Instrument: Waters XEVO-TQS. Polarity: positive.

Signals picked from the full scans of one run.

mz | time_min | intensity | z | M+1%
83.220 | 2.36 | 1.4e7 | - | -
82.836 | 2.36 | 1.3e7 | - | -
161.607 | 2.36 | 1.3e7 | - | -
129.139 | 2.36 | 1.3e7 | - | -
120.557 | 2.36 | 1.2e7 | - | -
147.006 | 2.36 | 1.2e7 | - | -
83.284 | 2.36 | 1.2e7 | - | -
141.947 | 2.36 | 1.2e7 | - | -
138.553 | 2.36 | 1.1e7 | - | -
141.307 | 2.36 | 1.1e7 | - | -
156.420 | 2.36 | 1.1e7 | - | -
115.050 | 2.36 | 1.1e7 | - | -
120.749 | 2.36 | 1.0e7 | - | -
87.959 | 2.36 | 9.7e6 | - | -
56.193 | 2.40 | 1.8e7 | - | -
61.381 | 2.40 | 1.5e7 | - | -
145.469 | 2.40 | 1.4e7 | - | -
98.334 | 2.40 | 1.3e7 | - | -
179.538 | 2.40 | 1.3e7 | - | -
59.459 | 2.40 | 1.3e7 | - | -
83.348 | 2.40 | 1.3e7 | - | -
146.814 | 2.40 | 1.3e7 | - | -
124.976 | 2.40 | 1.2e7 | - | -
73.805 | 2.40 | 1.1e7 | - | -
171.085 | 2.40 | 1.1e7 | - | -
72.204 | 2.40 | 1.1e7 | - | -
129.267 | 2.40 | 1.1e7 | - | -
113.448 | 2.40 | 1.1e7 | - | -
163.464 | 2.40 | 1.0e7 | - | -
125.040 | 2.40 | 9.9e6 | - | -
155.588 | 2.40 | 9.8e6 | - | -
177.425 | 2.40 | 9.7e6 | - | -
145.982 | 2.40 | 9.3e6 | - | -
135.223 | 2.40 | 9.2e6 | - | -
142.780 | 2.40 | 9.2e6 | - | -
110.503 | 2.40 | 9.0e6 | - | -
144.124 | 2.40 | 8.9e6 | - | -
60.484 | 2.43 | 1.9e7 | - | -
55.745 | 2.43 | 1.8e7 | - | -
56.257 | 2.43 | 1.6e7 | - | -
56.321 | 2.43 | 1.4e7 | - | -
163.400 | 2.43 | 1.4e7 | - | -
55.616 | 2.43 | 1.3e7 | - | -
141.050 | 2.43 | 1.3e7 | - | -
84.373 | 2.43 | 1.3e7 | - | -
59.395 | 2.43 | 1.2e7 | - | -
99.359 | 2.43 | 1.2e7 | - | -
145.533 | 2.43 | 1.1e7 | - | -
59.011 | 2.43 | 1.1e7 | - | -
142.203 | 2.43 | 1.1e7 | - | -
160.262 | 2.43 | 1.1e7 | - | -
84.949 | 2.43 | 1.1e7 | - | -
142.139 | 2.43 | 1.0e7 | - | -
116.202 | 2.43 | 1.0e7 | - | -
171.277 | 2.43 | 1.0e7 | - | -
115.946 | 2.43 | 9.5e6 | - | -
95.132 | 2.43 | 9.4e6 | - | -
173.903 | 2.43 | 9.2e6 | - | -
113.961 | 2.43 | 9.0e6 | - | -
85.013 | 2.46 | 1.6e7 | - | -
85.205 | 2.46 | 1.4e7 | - | -
119.404 | 2.46 | 1.2e7 | - | -
128.819 | 2.46 | 1.1e7 | - | -
127.282 | 2.46 | 1.0e7 | - | -
218.985 | 2.57 | 7.8e6 | - | -
219.049 | 2.60 | 9.5e6 | - | -
196.764 | 2.60 | 7.4e6 | - | -
219.241 | 2.63 | 8.9e6 | - | -
139.001 | 2.70 | 1.2e7 | - | -
159.942 | 2.70 | 1.1e7 | - | -
55.809 | 2.74 | 1.7e7 | - | -
55.937 | 2.74 | 1.7e7 | - | -
56.193 | 2.74 | 1.7e7 | - | -
56.001 | 2.74 | 1.7e7 | - | -
55.681 | 2.74 | 1.6e7 | - | -
145.469 | 2.74 | 1.5e7 | - | -
128.434 | 2.74 | 1.5e7 | - | -
170.957 | 2.74 | 1.4e7 | - | -
83.284 | 2.74 | 1.3e7 | - | -
83.092 | 2.74 | 1.3e7 | - | -
83.348 | 2.74 | 1.2e7 | - | -
72.204 | 2.74 | 1.1e7 | - | -
98.398 | 2.74 | 1.1e7 | - | -
131.444 | 2.74 | 1.1e7 | - | -
115.242 | 2.74 | 1.1e7 | - | -
99.359 | 2.74 | 1.1e7 | - | -
99.871 | 2.74 | 1.1e7 | - | -
82.772 | 2.74 | 1.1e7 | - | -
84.949 | 2.74 | 1.1e7 | - | -
171.213 | 2.74 | 1.1e7 | - | -
125.809 | 2.74 | 1.0e7 | - | -
219.177 | 2.74 | 9.9e6 | - | -
102.113 | 2.74 | 9.9e6 | - | -
219.113 | 2.74 | 9.8e6 | - | -
99.807 | 2.74 | 9.8e6 | - | -
142.267 | 2.74 | 9.7e6 | - | -
114.921 | 2.74 | 9.6e6 | - | -
159.238 | 2.74 | 9.5e6 | - | -
61.381 | 2.77 | 1.4e7 | - | -
74.190 | 2.77 | 1.3e7 | - | -
